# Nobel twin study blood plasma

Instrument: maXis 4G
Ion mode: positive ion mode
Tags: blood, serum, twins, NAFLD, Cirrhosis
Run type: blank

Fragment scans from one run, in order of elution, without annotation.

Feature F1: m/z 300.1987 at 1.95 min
#Mass	Rel. Int.
86.068	79
123.116	132
129.965	75
143.098	75
159.066	126
161.011	75
162.075	163
173.122	93
180.980	79
193.137	399
202.010	77
202.107	119
214.985	90
215.927	97
216.120	123
230.016	97
250.156	300
300.196	999

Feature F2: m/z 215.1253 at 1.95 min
#Mass	Rel. Int.
89.944	811
97.065	490
118.920	528
131.931	999
133.932	773
149.944	980
154.944	490
171.105	509
172.958	528
175.005	961
182.091	735
194.998	584
203.106	735

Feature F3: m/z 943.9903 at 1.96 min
#Mass	Rel. Int.
248.917	93
261.977	72
349.006	80
439.934	80
453.811	88
469.153	72
491.930	85
526.933	80
620.761	83
625.066	80
639.214	80
728.175	85
753.737	88
757.936	88
771.983	75
784.715	77
791.008	72
944.002	999

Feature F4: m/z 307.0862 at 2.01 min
#Mass	Rel. Int.
120.042	118
149.015	83
166.015	52
184.003	64
189.050	64
199.046	55
204.047	152
218.983	45
226.885	62
233.082	57
233.114	45
241.109	118
242.112	45
273.113	58
281.041	55
286.124	64
305.242	67
307.088	999

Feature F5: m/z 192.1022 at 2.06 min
#Mass	Rel. Int.
77.005	90
80.994	134
108.924	90
108.991	46
121.096	55
126.038	102
132.006	69
149.944	74
152.003	69
152.942	106
163.119	85
164.067	81
165.023	62
167.996	99
192.103	999

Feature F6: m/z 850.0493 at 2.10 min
#Mass	Rel. Int.
125.030	108
135.050	99
243.944	106
319.933	101
320.915	148
355.960	108
431.969	101
459.946	97
541.976	95
675.996	119
695.996	93
701.794	86
706.933	90
725.271	126
807.994	999
808.994	150
809.047	119
850.045	284

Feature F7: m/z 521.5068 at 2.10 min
#Mass	Rel. Int.
95.009	131
166.941	127
259.932	123
260.770	131
289.075	135
308.754	116
321.922	127
340.872	112
395.477	127
404.487	176
409.849	146
412.940	120
451.962	172
498.491	326
498.720	217
498.992	127
507.499	999
509.995	138

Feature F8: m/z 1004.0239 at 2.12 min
#Mass	Rel. Int.
83.020	106
332.830	89
444.847	100
444.919	140
446.169	89
452.812	89
464.942	84
581.045	112
626.923	95
672.794	87
783.729	114
791.802	109
869.771	89
882.365	98
897.263	89
943.649	95
943.988	999
945.017	206

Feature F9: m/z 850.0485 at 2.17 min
#Mass	Rel. Int.
195.104	92
229.916	76
230.920	76
374.942	100
386.206	94
440.972	109
469.970	81
523.943	79
559.046	100
563.952	113
626.909	81
672.284	76
674.937	76
675.972	275
763.756	83
807.998	999
809.005	168
850.047	181

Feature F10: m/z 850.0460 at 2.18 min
#Mass	Rel. Int.
227.926	216
232.927	77
241.952	73
266.930	69
312.024	102
398.871	73
438.070	69
550.916	85
590.948	81
635.971	85
675.980	216
683.815	91
692.980	69
715.910	75
808.005	999
809.005	183
820.361	73
850.049	359

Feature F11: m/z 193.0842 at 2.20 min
#Mass	Rel. Int.
83.050	106
108.987	106
126.995	161
132.005	161
134.981	96
135.000	84
138.068	148
139.011	87
141.096	74
146.933	106
147.840	106
162.069	122
168.991	116
169.085	77
170.985	119
177.087	103
188.998	151
193.086	999

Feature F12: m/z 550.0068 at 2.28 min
#Mass	Rel. Int.
80.945	169
115.957	267
125.095	157
133.972	237
140.066	157
166.025	212
321.927	157
428.942	157
442.494	233
469.989	157
491.517	195
507.501	220
509.485	178
526.949	186
526.995	999
527.489	212
528.014	161
545.905	178

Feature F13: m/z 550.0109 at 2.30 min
#Mass	Rel. Int.
95.010	138
95.087	126
115.961	356
149.018	230
223.060	138
227.927	134
229.926	126
259.014	168
346.418	134
351.072	188
416.854	134
438.938	130
470.988	161
526.989	999
527.492	237
527.987	249
528.499	157
537.496	168

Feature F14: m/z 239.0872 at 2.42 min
#Mass	Rel. Int.
81.067	130
115.014	154
132.960	227
137.083	183
138.990	164
152.065	169
158.097	145
178.998	101
181.087	174
184.071	97
193.114	169
196.987	58
203.042	121
204.074	159
219.028	159
239.088	999

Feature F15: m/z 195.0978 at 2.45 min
#Mass	Rel. Int.
78.950	232
102.944	287
109.102	271
135.043	682
135.066	263
137.099	356
138.064	333
152.077	472
154.122	550
155.970	209
172.982	271
176.975	163
190.996	302
192.014	364
195.097	999

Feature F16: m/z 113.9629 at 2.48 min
#Mass	Rel. Int.
77.972	161
90.944	103
113.963	999

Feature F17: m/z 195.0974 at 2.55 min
#Mass	Rel. Int.
107.087	147
108.956	59
129.990	111
134.988	118
135.045	299
136.049	92
138.066	100
139.075	122
155.023	52
167.020	118
171.038	162
176.119	59
177.020	111
195.098	999

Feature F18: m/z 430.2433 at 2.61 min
#Mass	Rel. Int.
115.042	332
123.118	235
159.066	548
170.995	142
196.956	209
216.121	757
217.074	153
223.102	138
236.972	134
255.035	164
255.100	138
329.019	168
339.224	134
362.058	160
390.216	134
401.488	149
427.056	149
430.247	999

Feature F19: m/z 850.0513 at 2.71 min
#Mass	Rel. Int.
82.946	176
245.936	292
329.995	141
340.919	129
357.005	145
455.971	145
516.961	129
563.959	182
573.015	157
630.500	151
648.526	151
668.917	189
675.982	189
677.008	119
680.871	129
808.003	999
809.007	302
810.999	116

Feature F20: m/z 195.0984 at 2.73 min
#Mass	Rel. Int.
109.104	456
113.957	272
128.984	289
135.044	649
135.114	351
152.931	280
152.947	386
153.954	289
172.956	298
173.009	368
173.973	245
177.090	140
190.962	315
195.098	999

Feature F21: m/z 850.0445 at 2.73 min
#Mass	Rel. Int.
148.973	61
173.995	61
207.918	70
228.912	116
245.939	89
277.991	64
299.921	68
411.932	100
451.946	87
515.955	61
622.547	71
745.487	86
758.454	61
807.905	62
807.999	999
808.059	150
809.007	146
850.052	239

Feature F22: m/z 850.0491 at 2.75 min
#Mass	Rel. Int.
114.983	83
153.990	91
175.984	81
247.091	112
275.992	87
319.934	91
360.128	74
424.804	75
523.950	99
555.410	79
563.958	89
565.070	83
579.332	87
625.527	75
807.998	999
809.014	153
809.960	81
850.048	149

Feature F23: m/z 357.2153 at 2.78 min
#Mass	Rel. Int.
102.091	121
184.134	79
186.014	75
193.140	79
202.107	119
216.120	149
217.134	103
218.953	77
223.925	99
228.122	112
245.154	97
250.155	687
263.172	108
291.196	72
315.150	81
335.759	83
337.202	79
357.214	999

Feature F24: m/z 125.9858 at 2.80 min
#Mass	Rel. Int.
84.080	96
84.957	999
90.945	131
107.019	48
111.051	48

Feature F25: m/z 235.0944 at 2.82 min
#Mass	Rel. Int.
95.094	80
129.976	94
131.005	100
163.973	83
164.075	75
164.981	77
183.040	111
193.944	111
194.002	83
194.988	94
195.016	69
198.119	72
199.062	89
213.911	136
215.050	69
216.000	58
225.044	91
235.094	999

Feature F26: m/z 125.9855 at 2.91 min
#Mass	Rel. Int.
84.044	69
84.959	999
96.006	144
102.974	95
111.964	114
114.040	101
116.967	114
120.857	91
121.066	75
124.042	118
125.985	75

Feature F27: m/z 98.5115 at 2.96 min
#Mass	Rel. Int.
84.014	360
85.023	377
87.004	352
90.947	295
96.012	999
97.002	287

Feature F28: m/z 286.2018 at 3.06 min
#Mass	Rel. Int.
85.026	142
97.100	167
105.054	69
105.071	82
144.103	50
150.135	89
161.130	133
183.169	66
184.940	69
205.132	96
249.185	59
253.057	64
262.019	91
267.251	59
268.200	53
286.204	999

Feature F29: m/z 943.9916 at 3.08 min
#Mass	Rel. Int.
169.064	81
176.009	98
256.865	98
327.848	81
402.782	106
448.957	84
454.941	98
540.995	114
625.803	92
647.937	70
682.421	120
750.013	78
768.335	87
780.212	148
805.779	89
836.484	75
921.950	84
943.979	999

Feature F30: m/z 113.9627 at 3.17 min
#Mass	Rel. Int.
89.887	33
90.946	109
91.023	78
113.962	999

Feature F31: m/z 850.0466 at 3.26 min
#Mass	Rel. Int.
129.051	98
157.132	86
165.088	89
236.965	189
245.927	103
271.931	101
287.873	98
300.991	105
301.154	103
399.968	93
484.851	110
492.889	98
572.857	115
628.045	110
748.216	96
807.936	228
808.006	999
809.015	225

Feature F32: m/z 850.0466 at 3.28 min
#Mass	Rel. Int.
155.984	145
175.984	102
179.111	160
206.086	105
209.083	120
225.956	120
246.917	111
277.142	102
354.746	160
366.712	160
510.727	108
594.046	133
675.979	262
698.899	111
711.852	126
808.002	999
809.005	284
850.051	247

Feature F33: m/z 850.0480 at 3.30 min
#Mass	Rel. Int.
143.063	106
173.999	76
273.064	102
313.062	88
319.930	120
338.127	118
457.035	76
602.941	81
605.033	83
639.067	97
643.861	130
645.855	76
660.622	95
732.551	76
808.000	999
809.003	160
824.514	231
850.039	162

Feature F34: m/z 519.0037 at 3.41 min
#Mass	Rel. Int.
131.068	155
256.884	131
282.103	131
316.959	139
319.928	155
330.828	135
349.093	159
350.878	151
375.103	190
376.849	155
392.249	166
440.954	166
451.488	135
456.689	159
498.491	285
498.987	139
507.496	999
516.508	147

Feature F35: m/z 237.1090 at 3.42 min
#Mass	Rel. Int.
97.104	139
124.989	142
131.060	117
135.923	117
146.088	95
155.155	149
161.124	171
163.078	168
169.038	117
172.994	89
177.054	107
177.090	180
178.964	107
179.108	101
193.989	95
195.104	101
203.103	98
237.112	999

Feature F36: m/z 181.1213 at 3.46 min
#Mass	Rel. Int.
95.972	164
100.927	116
113.964	276
123.039	164
123.080	805
128.934	112
131.971	151
134.979	181
139.963	151
140.934	99
141.958	706
148.077	211
157.071	177
157.969	142
159.926	116
159.969	999
177.981	138
181.124	659

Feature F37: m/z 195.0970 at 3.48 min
#Mass	Rel. Int.
106.881	136
107.047	105
107.089	127
116.988	90
117.995	105
122.084	152
135.047	149
137.095	114
138.071	204
149.132	102
154.975	139
155.094	114
167.030	108
172.973	142
177.011	114
179.106	136
183.953	118
195.095	999

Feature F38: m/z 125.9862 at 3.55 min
#Mass	Rel. Int.
84.959	999
88.026	88
98.058	64
106.941	51
107.090	78

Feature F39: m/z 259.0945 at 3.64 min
#Mass	Rel. Int.
83.050	117
84.956	79
99.079	140
138.957	96
140.919	93
141.957	73
164.973	82
172.876	88
180.896	58
181.219	41
182.973	102
203.902	91
205.051	152
213.013	82
219.056	99
240.160	76
255.778	111
259.095	999

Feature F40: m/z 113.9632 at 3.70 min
#Mass	Rel. Int.
90.945	185
113.964	999

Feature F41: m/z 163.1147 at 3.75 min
#Mass	Rel. Int.
110.039	404
117.059	298
118.023	354
123.014	248
124.984	269
137.055	241
139.009	198
139.052	333
142.057	241
145.103	567
149.063	354
150.060	432
150.974	198
151.052	340
157.028	305
160.069	312
161.059	418
163.112	999

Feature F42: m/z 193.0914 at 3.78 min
#Mass	Rel. Int.
82.942	252
132.000	179
133.063	662
133.088	442
134.089	126
135.003	400
135.045	999
135.148	126
136.051	252
149.130	242
150.012	536
150.090	347
151.069	410
158.065	515
165.020	347
170.991	379
172.045	337
193.088	704

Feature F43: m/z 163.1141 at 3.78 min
#Mass	Rel. Int.
75.027	138
76.100	68
77.024	76
79.020	62
80.989	89
102.963	95
106.992	92
110.040	95
122.069	106
127.091	103
134.015	133
137.057	95
139.033	95
139.981	106
142.999	73
145.016	65
145.102	100
163.114	999

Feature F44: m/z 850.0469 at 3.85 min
#Mass	Rel. Int.
132.988	111
190.953	116
206.973	97
248.914	95
253.081	155
258.951	161
277.149	100
299.924	121
317.947	121
359.029	95
372.976	108
382.946	103
445.155	108
494.946	116
733.009	105
752.984	124
781.003	97
808.001	999

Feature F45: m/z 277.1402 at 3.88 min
#Mass	Rel. Int.
132.893	97
167.051	134
168.952	110
194.971	107
198.955	70
207.024	91
212.992	107
216.149	85
221.113	100
223.046	128
232.091	107
245.290	100
251.046	110
254.086	64
255.931	107
255.978	97
275.161	61
277.137	999

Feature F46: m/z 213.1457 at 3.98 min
#Mass	Rel. Int.
84.958	194
95.014	60
123.081	226
131.083	101
131.924	86
133.925	75
143.064	91
144.001	91
144.997	133
151.937	88
153.050	58
155.069	35
173.926	65
175.020	83
188.895	58
190.025	83
195.117	81
213.145	999

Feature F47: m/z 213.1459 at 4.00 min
#Mass	Rel. Int.
123.081	135
132.889	228
139.040	128
143.996	83
150.135	111
155.975	145
163.050	131
167.947	190
167.996	93
169.946	111
179.029	111
180.050	166
181.112	111
183.838	86
186.061	142
195.107	124
198.989	142
213.143	999

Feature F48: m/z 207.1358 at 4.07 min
#Mass	Rel. Int.
76.025	69
93.066	54
97.991	51
102.969	53
123.117	72
125.986	57
128.994	73
132.980	86
143.998	57
164.016	69
164.088	72
165.116	61
166.085	70
167.042	77
181.170	62
183.000	53
196.972	53
207.137	999

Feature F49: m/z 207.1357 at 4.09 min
#Mass	Rel. Int.
83.016	54
108.048	70
111.007	79
116.999	65
141.979	88
144.096	95
152.995	77
161.131	50
163.113	95
165.112	104
183.989	90
184.983	115
188.071	81
194.025	88
194.096	79
207.133	999

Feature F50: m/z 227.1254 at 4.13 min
#Mass	Rel. Int.
80.946	94
97.991	98
99.990	114
103.955	81
107.087	150
121.099	124
123.079	85
125.988	94
139.111	153
143.001	104
145.936	130
149.930	117
161.946	104
161.967	163
166.045	114
205.003	104
221.046	104
227.126	999

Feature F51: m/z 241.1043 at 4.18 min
#Mass	Rel. Int.
86.976	95
119.084	72
130.994	62
159.960	57
178.985	132
181.082	82
183.099	100
215.015	115
218.015	137
221.999	80
225.063	60
225.146	80
227.003	140
229.137	47
241.104	999

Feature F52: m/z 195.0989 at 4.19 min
#Mass	Rel. Int.
80.944	418
133.105	384
134.044	337
135.042	511
135.115	372
137.129	349
138.064	999
154.958	384
177.051	186
188.997	256
191.984	232

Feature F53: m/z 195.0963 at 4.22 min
#Mass	Rel. Int.
80.947	413
83.083	434
94.990	326
100.994	500
123.120	478
135.022	413
135.043	999
152.973	282
154.952	793
155.103	510
170.947	445
172.979	402

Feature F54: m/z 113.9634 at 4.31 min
#Mass	Rel. Int.
90.948	174
113.962	999

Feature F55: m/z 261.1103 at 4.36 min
#Mass	Rel. Int.
91.042	93
106.037	93
124.082	83
125.059	108
131.003	75
133.979	78
137.060	65
157.976	60
173.956	63
176.978	88
187.006	100
219.019	68
220.042	85
220.207	123
231.050	65
238.006	70
258.021	95
261.109	999

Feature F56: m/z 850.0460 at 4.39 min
#Mass	Rel. Int.
159.093	125
180.892	105
207.933	143
225.928	122
242.959	105
244.121	102
281.168	114
299.918	131
430.673	122
442.997	134
469.922	105
600.526	122
608.092	122
621.672	114
760.774	114
807.999	999
809.024	160
850.037	227

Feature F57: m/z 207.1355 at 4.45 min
#Mass	Rel. Int.
80.950	108
98.984	60
125.003	51
149.007	111
153.961	71
182.022	63
182.979	88
184.966	68
186.008	94
194.108	100
207.137	999

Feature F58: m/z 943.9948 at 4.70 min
#Mass	Rel. Int.
110.070	105
157.057	86
170.063	101
211.154	80
230.102	82
325.216	88
342.012	99
424.184	88
428.269	80
563.034	88
578.949	99
611.083	97
687.994	88
734.318	88
873.373	185
939.780	86
942.192	88
944.000	999

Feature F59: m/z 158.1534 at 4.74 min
#Mass	Rel. Int.
81.061	63
106.993	114
115.961	180
116.997	79
125.065	85
133.019	74
133.960	63
139.107	111
141.087	87
149.986	53
153.952	108
156.069	119
158.155	999

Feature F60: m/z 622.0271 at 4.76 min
#Mass	Rel. Int.
131.954	19
243.949	21
245.942	57
247.935	45
248.865	23
274.929	39
287.951	38
288.928	28
288.989	25
334.921	19
373.962	28
374.030	20
391.979	30
413.979	20
476.986	22
540.007	109
558.025	40
622.028	999
